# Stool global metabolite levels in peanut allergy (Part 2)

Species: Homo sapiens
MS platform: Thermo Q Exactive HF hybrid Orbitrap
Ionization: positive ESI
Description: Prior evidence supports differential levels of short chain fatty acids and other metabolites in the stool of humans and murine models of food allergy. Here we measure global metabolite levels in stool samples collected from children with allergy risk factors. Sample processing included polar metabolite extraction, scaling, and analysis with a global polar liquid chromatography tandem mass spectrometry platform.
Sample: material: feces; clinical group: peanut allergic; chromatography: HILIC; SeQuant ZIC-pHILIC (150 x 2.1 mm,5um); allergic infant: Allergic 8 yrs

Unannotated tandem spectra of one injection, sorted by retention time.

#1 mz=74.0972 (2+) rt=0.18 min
strong (>30%): 74.0972
medium (5-30%): 56.0504
weak (<5%): 57.0344 58.9328 79.4670 79.4895 82.9498 83.0645 90.8456 90.9439

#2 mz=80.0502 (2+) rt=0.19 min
strong (>30%): 80.0502
weak (<5%): 53.0395

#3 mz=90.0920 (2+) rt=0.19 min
strong (>30%): 72.0816 90.0920
medium (5-30%): 70.0661
weak (<5%): 73.0655 73.4691 77.9412 79.9921 80.1488 87.4246 100.1162

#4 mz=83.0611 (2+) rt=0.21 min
strong (>30%): 83.0611
weak (<5%): 56.0504 76.1658 76.1703 79.4491 79.4739 79.5453 86.8344 86.9085 96.2163

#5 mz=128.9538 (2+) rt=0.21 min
strong (>30%): 128.9538
medium (5-30%): 62.9825
weak (<5%): 70.6898 75.8769 79.2104 82.7694 86.3565 90.6452 90.6516 132.4660

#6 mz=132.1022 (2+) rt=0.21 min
strong (>30%): 86.0971
medium (5-30%): 79.9190 121.7626 132.1026
weak (<5%): 76.5260 76.5711 77.9274 83.3503 147.0995 153.9073

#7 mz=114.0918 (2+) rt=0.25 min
strong (>30%): 114.0918
medium (5-30%): 79.0550 96.0815
weak (<5%): 69.0707 72.0815 73.7448 80.2995 87.7629 87.7985 97.0654

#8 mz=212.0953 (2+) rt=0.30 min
strong (>30%): 212.0952
medium (5-30%): 58.0660
weak (<5%): 72.0816 76.7862 80.1101 80.1626 80.2653 88.0766 90.0921 123.0110

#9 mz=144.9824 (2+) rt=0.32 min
strong (>30%): 62.9300 121.9665
medium (5-30%): 144.9823
weak (<5%): 54.1207 70.6875 80.0295 80.0782 86.3514 87.5466 96.0845

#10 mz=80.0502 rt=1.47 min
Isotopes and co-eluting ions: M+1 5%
strong (>30%): 80.0502
weak (<5%): 53.0394

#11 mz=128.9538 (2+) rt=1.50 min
strong (>30%): 128.9538
medium (5-30%): 62.9825
weak (<5%): 72.5390 78.9846 79.0328 82.5313 82.5375 86.3225 86.3289 94.7399

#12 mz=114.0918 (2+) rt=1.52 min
strong (>30%): 114.0917
medium (5-30%): 69.0706 79.0550
weak (<5%): 75.5871 78.8560 78.9061 78.9112 78.9753 82.5232 96.0813

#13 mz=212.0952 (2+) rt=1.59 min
strong (>30%): 212.0952
medium (5-30%): 58.0660
weak (<5%): 59.0500 64.4110 72.0814 86.3584 88.0765 90.0918 123.0109 154.0957

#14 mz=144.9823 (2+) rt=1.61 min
strong (>30%): 62.9299 121.9665
medium (5-30%): 144.9823
weak (<5%): 75.6239 78.9498 78.9862 82.4585 82.5326 86.3312 103.9566

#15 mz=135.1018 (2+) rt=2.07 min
strong (>30%): 73.0656 86.1969 86.3531 94.4681
medium (5-30%): 64.4086 77.9354 78.7282 78.8303 82.3793 154.0717

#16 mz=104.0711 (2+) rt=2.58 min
strong (>30%): 58.9331 72.1864 75.2875 77.9387 78.7273 82.1255 85.8970 86.0605 104.0712
medium (5-30%): 90.1136

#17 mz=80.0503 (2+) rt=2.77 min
strong (>30%): 80.0502
weak (<5%): 53.0395

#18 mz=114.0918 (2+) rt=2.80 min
strong (>30%): 114.0917
medium (5-30%): 69.0706 79.0548 96.0814
weak (<5%): 72.1975 78.5776 78.6082 78.6992 86.0675 107.8659

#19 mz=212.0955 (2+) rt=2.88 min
strong (>30%): 212.0952
weak (<5%): 58.0660 72.0816 88.0761 90.0920 90.2438 96.2215 123.0115 154.4164 168.0688

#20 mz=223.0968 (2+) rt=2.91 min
strong (>30%): 149.0235 177.0547
medium (5-30%): 65.0395 121.0286
weak (<5%): 67.0551 93.0340 121.0397 163.1483 225.0437

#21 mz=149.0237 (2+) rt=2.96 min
strong (>30%): 149.0235
medium (5-30%): 65.0394 121.0287 121.0399
weak (<5%): 70.6927 93.0342 93.0704 98.1259 111.0446 167.0342

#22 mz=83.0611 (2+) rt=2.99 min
strong (>30%): 83.0613
medium (5-30%): 54.1238 55.0553 64.4097 77.8027 77.9017 77.9370 81.3984 85.1412 89.2267

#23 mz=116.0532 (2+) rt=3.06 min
strong (>30%): 59.9911 88.0222
medium (5-30%): 116.0533
weak (<5%): 70.0660 78.3380 81.8322 81.8576 85.6195 86.3586 89.6537

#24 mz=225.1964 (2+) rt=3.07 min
strong (>30%): 225.1960
medium (5-30%): 55.0551 61.0405 83.0860 100.1125
weak (<5%): 78.6898 82.2258 86.0110 143.1178 153.4671

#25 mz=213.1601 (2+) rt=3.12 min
strong (>30%): 88.0763 213.1599
medium (5-30%): 55.0551 70.0659 91.0548 119.0493 131.0815 185.0962
weak (<5%): 83.0863 114.0556

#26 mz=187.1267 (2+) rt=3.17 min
strong (>30%): 88.0221 100.0762 187.1267
medium (5-30%): 55.0551 70.0297 83.0862 114.0554
weak (<5%): 72.0454 78.7754 181.1612

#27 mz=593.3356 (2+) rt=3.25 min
strong (>30%): 344.1731 593.3333
medium (5-30%): 136.0758 180.1020 211.1231 225.1387 269.1285 301.1544 343.1653 468.2490

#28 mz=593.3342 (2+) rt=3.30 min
strong (>30%): 344.1731 593.3334
medium (5-30%): 136.0759 180.1021 211.1231 225.1386 269.1286 343.1654 468.2495 469.2572

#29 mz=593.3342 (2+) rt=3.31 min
strong (>30%): 344.1732 593.3335
medium (5-30%): 136.0759 180.1020 211.1232 225.1388 269.1288 343.1657 468.2499 469.2574

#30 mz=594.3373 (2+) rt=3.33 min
strong (>30%): 344.1715 345.1761 594.3364
medium (5-30%): 136.0757 211.1227 212.1269 225.1375 269.1283 343.1651 469.2528

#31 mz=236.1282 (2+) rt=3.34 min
strong (>30%): 86.0971 87.1004 120.0810 166.0863
medium (5-30%): 103.0549 190.1228 236.1281
weak (<5%): 58.0659 71.0499 78.2962

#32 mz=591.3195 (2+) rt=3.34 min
strong (>30%): 343.1653 591.3176
medium (5-30%): 136.0759 210.1150 211.1230 224.1310 225.1385 239.1545 466.2341
weak (<5%): 196.0988

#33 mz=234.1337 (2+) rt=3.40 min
strong (>30%): 104.0711 234.1339
medium (5-30%): 72.0452 88.0399 130.0502 184.0968 202.1076 216.1232
weak (<5%): 70.0295 198.1124

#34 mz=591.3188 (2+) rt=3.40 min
strong (>30%): 343.1653 591.3179
medium (5-30%): 136.0758 210.1150 211.1230 224.1308 225.1384 239.1545 466.2336 467.2419

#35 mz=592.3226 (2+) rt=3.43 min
strong (>30%): 343.1653 344.1684 592.3210
medium (5-30%): 136.0758 137.0792 211.1224 212.1263 224.1295 225.1369 467.2372

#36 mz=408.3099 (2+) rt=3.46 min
strong (>30%): 354.2509 355.2632 372.2615 373.2735 390.2721 391.2848
medium (5-30%): 105.0707 308.2459 309.2574 337.2533

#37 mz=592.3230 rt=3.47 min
strong (>30%): 343.1653 344.1684 592.3210
medium (5-30%): 136.0758 137.0793 210.1147 211.1224 212.1265 225.1369 467.2372

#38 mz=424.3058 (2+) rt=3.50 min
strong (>30%): 353.2475 371.2582 389.2690 407.2792 424.3062
medium (5-30%): 91.0549 105.0704 119.0859 271.1691 335.2367

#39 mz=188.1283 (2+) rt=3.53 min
strong (>30%): 72.0815 86.0971 132.1020 142.1227
medium (5-30%): 57.0343 71.0498 118.0864 170.1178 188.1282
weak (<5%): 69.0708

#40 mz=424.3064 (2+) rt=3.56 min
strong (>30%): 353.2475 371.2581 389.2686 407.2795 424.3078
medium (5-30%): 91.0548 105.0702 271.1693 307.2419 335.2366

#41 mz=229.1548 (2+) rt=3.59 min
strong (>30%): 86.0971 116.0710 229.1549
medium (5-30%): 69.0706 70.0659
weak (<5%): 130.0866 133.1012 151.1116 193.1222 211.1329

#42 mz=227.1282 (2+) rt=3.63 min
strong (>30%): 67.0550 79.0551 85.0654 91.0548 131.0858 145.1009 149.0961 167.1065 191.1066 209.1169

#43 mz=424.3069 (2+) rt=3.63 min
strong (>30%): 353.2473 371.2574 389.2682 407.2787 424.3072
medium (5-30%): 105.0706 145.1016 245.1537 271.1699 335.2369

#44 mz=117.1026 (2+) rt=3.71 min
strong (>30%): 72.0451 74.0972 100.0762 117.1025
weak (<5%): 78.0895 81.4897 81.6013 85.3546 93.6833 107.8752

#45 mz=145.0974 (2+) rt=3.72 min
strong (>30%): 88.0763
medium (5-30%): 70.0660 145.0972
weak (<5%): 75.1919 78.4941 78.5098 89.8449 114.0552 121.9663 153.3481

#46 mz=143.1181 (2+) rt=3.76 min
strong (>30%): 61.0405 143.1180
medium (5-30%): 55.0551 83.0862
weak (<5%): 71.0498 86.7152 95.1776 96.2181 107.0862 107.8722

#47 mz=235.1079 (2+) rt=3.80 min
strong (>30%): 86.0971
medium (5-30%): 58.0660 217.0974 235.1080
weak (<5%): 91.0547 118.0654 145.0760 147.0918 189.1019 191.0817

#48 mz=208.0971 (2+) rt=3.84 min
strong (>30%): 120.0810 148.0757
medium (5-30%): 103.0547 162.0913 166.0865 208.0953
weak (<5%): 79.4052 106.0656 154.7871 190.1071

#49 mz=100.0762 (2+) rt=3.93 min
strong (>30%): 100.0762
medium (5-30%): 56.0503
weak (<5%): 55.0551 70.0659 72.0815 78.7391 82.0658 83.0862 86.3578 96.2191

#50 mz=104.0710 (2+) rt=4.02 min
strong (>30%): 61.0118 72.7682 79.1450 79.1675 79.2167 79.2343 86.0607 96.2131 99.6450 104.0710

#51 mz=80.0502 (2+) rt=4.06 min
strong (>30%): 80.0502
weak (<5%): 53.0396

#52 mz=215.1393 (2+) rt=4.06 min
strong (>30%): 70.0660 72.0816 116.0710 215.1392
medium (5-30%): 55.0551 86.0970 128.1071
weak (<5%): 77.9351 132.1020 184.4575

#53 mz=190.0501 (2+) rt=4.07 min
strong (>30%): 162.0549 190.0499
medium (5-30%): 116.0497 144.0655 148.0758 149.0237
weak (<5%): 89.0392 98.0606 144.1019 173.0812

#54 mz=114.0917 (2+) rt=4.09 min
strong (>30%): 114.0917
medium (5-30%): 79.0550 96.0814
weak (<5%): 64.4061 69.0706 72.0816 75.9149 86.3511 86.6720 97.0651

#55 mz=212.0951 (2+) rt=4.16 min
strong (>30%): 212.0952
medium (5-30%): 58.0660
weak (<5%): 59.0501 72.0816 88.0763 90.0920 123.0114

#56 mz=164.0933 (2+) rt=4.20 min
strong (>30%): 164.0932
medium (5-30%): 136.0757
weak (<5%): 71.0610 94.0406 100.0248 120.0431 121.0513 122.0596 146.0602 149.0695

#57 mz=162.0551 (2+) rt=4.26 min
strong (>30%): 162.0550
medium (5-30%): 116.0498 144.0446
weak (<5%): 89.0393 134.0601

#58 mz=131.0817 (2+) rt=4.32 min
strong (>30%): 88.0764
medium (5-30%): 70.0660 114.0553 131.0816
weak (<5%): 70.0297 75.1829

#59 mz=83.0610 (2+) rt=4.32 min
strong (>30%): 83.0611
medium (5-30%): 58.9336 72.1041 72.1580 72.1901 72.3415 75.4547 78.7738 94.4471 94.4706

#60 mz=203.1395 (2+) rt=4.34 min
strong (>30%): 86.0971
medium (5-30%): 162.0549 203.1393
weak (<5%): 58.9320 69.0707 78.7007 78.7397 86.3584 116.0494 167.1065

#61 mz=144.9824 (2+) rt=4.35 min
strong (>30%): 62.9299 121.9664
medium (5-30%): 103.9563 144.9826
weak (<5%): 78.7287 78.7554 78.8327 82.2939 100.0760 104.2666

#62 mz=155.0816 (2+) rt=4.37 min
strong (>30%): 137.0710 155.0816
medium (5-30%): 95.0609 108.0687 109.0765 110.0604 125.0712
weak (<5%): 82.0659 107.0607 124.0635

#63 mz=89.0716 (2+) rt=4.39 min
strong (>30%): 72.0452
medium (5-30%): 89.0716

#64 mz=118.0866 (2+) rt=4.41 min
strong (>30%): 58.0660 72.0816 76.0766 100.0762
medium (5-30%): 76.0055 79.1665 79.2045 107.8756 118.0868 121.7814

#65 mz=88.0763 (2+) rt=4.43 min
strong (>30%): 70.0659 88.0763
weak (<5%): 69.7586 75.8179 75.8664 79.1152 79.1486 79.1785 82.7035 94.9402

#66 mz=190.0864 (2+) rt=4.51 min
strong (>30%): 130.0653 162.0550
medium (5-30%): 89.0391 116.0498 148.0759 172.0756 190.0859
weak (<5%): 55.0187 144.0656 173.0808

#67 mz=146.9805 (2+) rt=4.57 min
strong (>30%): 64.9281 123.9646
medium (5-30%): 146.9808
weak (<5%): 64.4073 78.5533 78.6573 82.1208 85.8520 86.3540 105.9542

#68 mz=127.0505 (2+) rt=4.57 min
strong (>30%): 127.0504
medium (5-30%): 84.0451 109.0401 110.0241
weak (<5%): 54.0347 56.0503 70.0296 82.0293 96.0687 109.0765

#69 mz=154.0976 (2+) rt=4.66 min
strong (>30%): 95.0610 154.0977
medium (5-30%): 112.0873 136.0871
weak (<5%): 68.0502 83.0612 126.0918

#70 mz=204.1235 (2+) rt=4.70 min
strong (>30%): 158.1177
medium (5-30%): 86.0971 87.1004 144.0654 148.0968 186.0587 186.1127 204.1243
weak (<5%): 85.5904 96.2146

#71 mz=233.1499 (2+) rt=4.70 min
strong (>30%): 86.0971
medium (5-30%): 74.0606 215.1433 233.1507
weak (<5%): 56.0504 69.0707 78.6606 78.6660 120.0659 187.1441

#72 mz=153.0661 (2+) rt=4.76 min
strong (>30%): 153.0660
medium (5-30%): 110.0605 126.0552
weak (<5%): 80.0502 92.0500 96.0449 108.0448 122.0236 135.0444 136.0395

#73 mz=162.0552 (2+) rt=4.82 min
strong (>30%): 88.0400 162.0552
medium (5-30%): 75.0271 116.0497 144.0446
weak (<5%): 85.0651 89.0392 107.8733 144.0653 144.1029

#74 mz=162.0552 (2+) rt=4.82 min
strong (>30%): 88.0400 162.0552
medium (5-30%): 75.0271 116.0496 144.0447
weak (<5%): 89.0390 98.3283 102.0915 144.0652 144.0915

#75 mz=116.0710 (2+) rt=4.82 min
strong (>30%): 70.0659 116.0708
medium (5-30%): 77.9377 98.0609
weak (<5%): 72.0454 74.7013 77.9295 77.9440 81.4416 114.1675

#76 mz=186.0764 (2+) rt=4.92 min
strong (>30%): 112.0761 140.0707 140.1071
medium (5-30%): 68.0502 83.0737 97.0891 186.0768
weak (<5%): 82.0658 84.0449 94.0653

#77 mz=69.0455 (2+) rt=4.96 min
strong (>30%): 69.0456

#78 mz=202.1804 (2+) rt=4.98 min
strong (>30%): 202.1801
medium (5-30%): 62.0609 84.0814 102.0918
weak (<5%): 58.0660 82.2661 82.2712 85.0656 86.0970 154.1361

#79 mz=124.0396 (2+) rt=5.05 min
strong (>30%): 124.0396
medium (5-30%): 80.0503 96.0450
weak (<5%): 53.0395 78.0347

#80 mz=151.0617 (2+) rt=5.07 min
strong (>30%): 151.0616
medium (5-30%): 94.0405 110.0354
weak (<5%): 55.0299 57.0344 76.0012 82.0407 133.1012

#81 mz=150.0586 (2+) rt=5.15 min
strong (>30%): 61.0115 90.0556 102.0377 132.0479 150.0582
medium (5-30%): 60.0453 72.0452 74.0066 94.0410 123.0666

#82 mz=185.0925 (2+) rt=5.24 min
strong (>30%): 149.0712 167.0817 185.0922
medium (5-30%): 70.0659 108.0685 120.0685 121.0763 125.0711 137.0711 139.0867

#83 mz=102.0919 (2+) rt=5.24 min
strong (>30%): 84.0815 85.0655 102.0918
medium (5-30%): 57.0343 57.0708 67.0550 77.9391 78.0378 86.3576
weak (<5%): 84.6785

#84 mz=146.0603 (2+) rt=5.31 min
strong (>30%): 146.0602
medium (5-30%): 128.0497
weak (<5%): 78.7975 78.8311 91.0546 100.0220 118.0658 121.7739 129.0450

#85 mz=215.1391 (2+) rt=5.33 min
strong (>30%): 72.0816 116.0709
medium (5-30%): 55.0551 70.0659 215.1391

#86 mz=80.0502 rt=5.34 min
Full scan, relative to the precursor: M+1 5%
strong (>30%): 80.0502
weak (<5%): 53.0394

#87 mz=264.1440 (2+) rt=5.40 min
strong (>30%): 200.1280 246.1336
medium (5-30%): 86.0969 87.0321 182.1175 218.1389 228.1228 264.1423
weak (<5%): 88.0398 131.0579

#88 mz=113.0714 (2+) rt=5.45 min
strong (>30%): 95.0610 113.0714
medium (5-30%): 68.0503 70.0296
weak (<5%): 96.0087

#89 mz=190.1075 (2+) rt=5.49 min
strong (>30%): 144.1020 144.1382
medium (5-30%): 67.0554 84.0814 85.0654 86.0972 102.0919 148.0968 172.0977 190.1080

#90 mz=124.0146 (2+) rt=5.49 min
strong (>30%): 78.0346 80.0502 96.0449
medium (5-30%): 53.0394

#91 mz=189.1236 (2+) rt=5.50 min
strong (>30%): 72.0816 86.0971
medium (5-30%): 55.0552 189.1236
weak (<5%): 69.0708 78.8289 82.3262 82.3521 86.1363 153.5754

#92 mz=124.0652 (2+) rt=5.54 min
strong (>30%): 78.0346 80.0502 96.0450
medium (5-30%): 53.0395

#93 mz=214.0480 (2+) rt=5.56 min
strong (>30%): 214.0490
medium (5-30%): 54.1277 72.0821 79.4369 79.4420 79.5010 86.8619 132.8418 168.0653 196.0975

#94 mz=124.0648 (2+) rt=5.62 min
strong (>30%): 78.0346 80.0502 96.0450
medium (5-30%): 53.0394

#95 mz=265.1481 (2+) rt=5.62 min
strong (>30%): 201.1315 247.1370
medium (5-30%): 87.0321 219.1421 229.1264 265.1488
weak (<5%): 88.0354 131.0584 183.1206 200.1284

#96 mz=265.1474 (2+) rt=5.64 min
strong (>30%): 201.1316 229.1265 247.1370
medium (5-30%): 87.0320 219.1419 265.1485
weak (<5%): 86.0972 87.1007 183.1212 200.1286

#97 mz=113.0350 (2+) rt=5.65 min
strong (>30%): 95.0610
medium (5-30%): 68.0503 70.0296 96.0086 113.0350
weak (<5%): 82.0532

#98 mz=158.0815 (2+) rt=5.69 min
strong (>30%): 70.0659 112.0760 140.0707 158.0813
medium (5-30%): 84.0450 84.0814 94.0657 98.0606 116.0710 122.0602

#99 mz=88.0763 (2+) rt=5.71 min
strong (>30%): 70.0659 88.0763
medium (5-30%): 53.0395 71.0499
weak (<5%): 70.6966 78.4223 81.9269 85.7157 98.7360 107.8809

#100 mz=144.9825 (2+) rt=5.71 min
strong (>30%): 62.9299 121.9665
medium (5-30%): 144.9822
weak (<5%): 78.0138 78.0616 81.5703 86.3613 96.2212 103.9560 120.6720
